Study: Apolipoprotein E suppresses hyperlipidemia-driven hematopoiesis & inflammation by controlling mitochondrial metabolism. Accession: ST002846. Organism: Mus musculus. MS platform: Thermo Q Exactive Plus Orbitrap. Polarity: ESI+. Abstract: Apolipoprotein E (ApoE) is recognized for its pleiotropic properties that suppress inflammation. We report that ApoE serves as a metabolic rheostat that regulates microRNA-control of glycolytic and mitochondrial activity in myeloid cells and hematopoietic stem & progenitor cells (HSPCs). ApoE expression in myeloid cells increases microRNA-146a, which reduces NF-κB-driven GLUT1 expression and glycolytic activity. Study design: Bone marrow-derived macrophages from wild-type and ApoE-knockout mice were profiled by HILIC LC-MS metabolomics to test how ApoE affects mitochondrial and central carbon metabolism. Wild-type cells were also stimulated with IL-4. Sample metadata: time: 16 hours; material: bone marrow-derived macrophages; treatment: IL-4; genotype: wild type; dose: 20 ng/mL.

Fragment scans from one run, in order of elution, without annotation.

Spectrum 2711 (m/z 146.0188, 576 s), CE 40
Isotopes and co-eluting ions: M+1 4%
56.3579	8
57.6979	7
65.8357	10
70.8070	8
94.0998	10
104.9923	100
126.5377	8
130.1649	10
132.5938	9

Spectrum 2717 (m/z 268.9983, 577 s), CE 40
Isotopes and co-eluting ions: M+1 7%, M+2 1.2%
104.9924	100

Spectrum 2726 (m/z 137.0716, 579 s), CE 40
78.2611	100
83.7356	87
84.1238	77
97.9201	79
106.1789	93
106.5750	97

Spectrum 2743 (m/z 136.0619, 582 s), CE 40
91.0543	6
94.0016	6
136.0619	100

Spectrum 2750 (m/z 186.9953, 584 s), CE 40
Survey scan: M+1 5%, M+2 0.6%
60.2640	3
66.8506	3
72.2417	4
91.3585	3
104.9924	100
116.1594	4
136.6218	4

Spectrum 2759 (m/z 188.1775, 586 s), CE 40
66.8944	4
104.9924	100
105.9957	83
110.0565	5
110.9877	5

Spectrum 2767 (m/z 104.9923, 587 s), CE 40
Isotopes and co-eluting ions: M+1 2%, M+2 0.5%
64.0157	100
74.0954	62
75.0206	72
88.0968	80

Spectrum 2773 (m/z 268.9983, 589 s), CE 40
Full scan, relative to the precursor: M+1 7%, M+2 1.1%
104.9924	100

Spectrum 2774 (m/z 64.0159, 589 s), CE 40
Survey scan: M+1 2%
55.0819	100

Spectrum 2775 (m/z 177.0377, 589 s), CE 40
62.9820	3
86.9928	8
87.9963	2
134.0191	11
135.0225	22
136.0482	100
159.0340	3
177.0417	2

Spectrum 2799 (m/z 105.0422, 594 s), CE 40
61.1572	87
63.1012	94
68.2609	78
83.3776	100

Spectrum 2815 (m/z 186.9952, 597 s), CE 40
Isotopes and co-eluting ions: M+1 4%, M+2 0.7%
63.1772	4
65.1239	4
83.8755	3
97.5327	4
104.9923	100

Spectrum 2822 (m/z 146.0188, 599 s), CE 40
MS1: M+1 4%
83.0182	8
92.9440	7
104.9923	100
137.8770	8

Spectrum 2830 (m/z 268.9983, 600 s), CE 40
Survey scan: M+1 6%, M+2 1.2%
104.9923	100

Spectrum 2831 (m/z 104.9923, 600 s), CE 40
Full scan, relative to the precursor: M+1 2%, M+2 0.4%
50.8397	47
64.0159	100
88.9561	68

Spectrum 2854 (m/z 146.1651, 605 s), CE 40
51.1256	5
53.4169	5
100.5762	6
104.9923	100
108.3743	5
122.2178	5
124.0868	6
133.2491	6

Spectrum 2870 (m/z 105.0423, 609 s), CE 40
51.5150	72
53.5862	76
66.7926	70
71.2730	100
87.1160	87
95.3852	75

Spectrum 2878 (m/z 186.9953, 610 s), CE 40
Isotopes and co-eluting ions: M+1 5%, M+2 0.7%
104.9923	100

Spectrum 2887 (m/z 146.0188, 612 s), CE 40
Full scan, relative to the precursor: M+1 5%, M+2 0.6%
51.2575	7
66.4886	8
104.9923	100
136.3739	9

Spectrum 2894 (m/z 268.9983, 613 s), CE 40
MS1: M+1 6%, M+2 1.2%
104.9924	100

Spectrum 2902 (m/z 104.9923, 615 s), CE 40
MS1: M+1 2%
51.2239	50
55.6563	51
56.5967	48
56.8584	50
64.0159	100

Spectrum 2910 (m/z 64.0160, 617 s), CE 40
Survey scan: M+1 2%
50.3957	90
53.5573	100
55.6500	93
57.4246	88

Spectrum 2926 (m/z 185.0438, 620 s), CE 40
50.4769	61
51.0006	74
59.3248	81
73.0053	80
80.6859	77
116.2838	100
153.1429	97

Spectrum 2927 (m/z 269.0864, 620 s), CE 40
104.9924	100

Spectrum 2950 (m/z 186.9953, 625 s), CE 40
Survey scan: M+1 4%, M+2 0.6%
104.9924	100
109.8859	4
126.1353	4
167.1397	4

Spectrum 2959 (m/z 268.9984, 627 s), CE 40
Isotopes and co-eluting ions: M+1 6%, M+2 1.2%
104.9923	100

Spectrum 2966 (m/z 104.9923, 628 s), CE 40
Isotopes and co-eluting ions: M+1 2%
55.3036	67
64.0161	100
66.1592	76
67.4496	71
86.4201	85

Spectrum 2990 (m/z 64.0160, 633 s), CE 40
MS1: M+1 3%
54.0725	100

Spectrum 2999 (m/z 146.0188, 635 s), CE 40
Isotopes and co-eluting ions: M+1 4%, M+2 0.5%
60.0810	10
69.9621	8
87.0441	18
104.9925	100

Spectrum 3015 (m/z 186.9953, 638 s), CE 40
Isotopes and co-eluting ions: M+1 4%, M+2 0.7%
54.6988	3
63.8113	4
73.6481	4
81.5439	4
104.9923	100
111.4403	4

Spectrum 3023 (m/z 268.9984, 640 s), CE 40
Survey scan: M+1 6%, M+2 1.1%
104.9924	100

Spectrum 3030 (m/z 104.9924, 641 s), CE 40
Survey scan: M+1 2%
50.1978	60
50.9744	66
51.2333	71
51.8760	57
58.3550	70
61.1292	65
64.0160	100
64.8790	74
66.3175	72
71.9399	68
91.8530	78

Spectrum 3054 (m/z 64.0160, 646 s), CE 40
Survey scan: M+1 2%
58.5398	93
59.6947	100

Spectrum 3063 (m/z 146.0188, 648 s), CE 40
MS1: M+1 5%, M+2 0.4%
91.4330	7
104.9925	100
116.6528	7

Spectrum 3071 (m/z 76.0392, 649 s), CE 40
54.5678	96
56.2906	94
67.8366	93
68.1884	100

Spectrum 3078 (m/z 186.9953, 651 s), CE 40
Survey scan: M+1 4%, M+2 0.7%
55.4972	3
55.9437	4
63.8392	3
85.5069	3
104.9924	100
153.1000	4

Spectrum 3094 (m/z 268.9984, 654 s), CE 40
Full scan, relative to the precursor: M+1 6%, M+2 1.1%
104.9923	100

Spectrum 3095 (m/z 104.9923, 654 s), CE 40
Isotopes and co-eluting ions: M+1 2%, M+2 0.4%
56.3510	63
64.0160	100
95.9646	73

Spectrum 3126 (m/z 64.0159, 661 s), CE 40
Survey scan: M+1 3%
51.5147	100

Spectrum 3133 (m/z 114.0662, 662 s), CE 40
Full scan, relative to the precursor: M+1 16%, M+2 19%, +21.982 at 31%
52.9048	1
72.0445	1
86.0713	15
114.0663	100

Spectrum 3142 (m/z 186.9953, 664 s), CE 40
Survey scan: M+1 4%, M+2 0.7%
51.1853	3
60.8937	4
70.6891	4
74.0090	4
104.9924	100
117.6682	5

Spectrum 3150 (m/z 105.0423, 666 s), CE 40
50.6590	79
55.6444	85
57.3723	91
71.5274	100
102.5645	93

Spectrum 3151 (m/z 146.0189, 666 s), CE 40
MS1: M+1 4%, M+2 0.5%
51.8680	6
69.9050	6
71.2146	6
104.9923	100
111.8104	7
142.3484	7

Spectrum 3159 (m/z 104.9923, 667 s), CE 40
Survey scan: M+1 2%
51.9222	91
57.7074	100
70.8630	96
87.5541	100

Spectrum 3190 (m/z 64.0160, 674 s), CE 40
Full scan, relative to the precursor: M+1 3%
57.4426	100

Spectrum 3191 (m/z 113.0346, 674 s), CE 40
80.3200	98
80.7003	99
98.3901	100

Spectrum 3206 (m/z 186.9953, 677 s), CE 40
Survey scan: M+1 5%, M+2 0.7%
60.5110	3
78.6745	3
100.3014	3
104.9923	100
105.3849	4
120.2723	4
132.4769	4
163.1256	3
166.0120	4

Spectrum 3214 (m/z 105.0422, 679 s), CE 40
64.0158	100
67.1592	47
89.4035	61
90.9917	55
102.5703	53

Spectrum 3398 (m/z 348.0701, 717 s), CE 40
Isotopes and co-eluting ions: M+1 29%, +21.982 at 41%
97.0284	10
136.0619	100

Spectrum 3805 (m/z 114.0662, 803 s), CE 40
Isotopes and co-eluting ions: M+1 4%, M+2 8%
86.0713	13
114.0662	100

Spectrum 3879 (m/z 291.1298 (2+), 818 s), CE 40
70.0652	100
86.0600	13
88.0395	35
97.0283	9
111.0443	10
112.0869	9
113.0712	13
115.0866	25
116.0707	98
125.0710	19
131.0451	13
133.0975	10
134.0444	12
139.0395	11
158.0559	18
158.0925	23
159.0767	24
176.0667	37
186.9169	21
246.1060	27
263.1459	22
291.1318	20

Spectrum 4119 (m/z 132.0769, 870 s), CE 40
69.0700	7
86.0964	100
90.0550	4

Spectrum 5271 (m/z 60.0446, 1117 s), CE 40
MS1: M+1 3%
53.3227	81
55.2269	100
56.8405	85

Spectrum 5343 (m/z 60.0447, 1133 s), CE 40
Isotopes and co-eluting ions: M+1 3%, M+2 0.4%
51.5033	100
51.9016	85
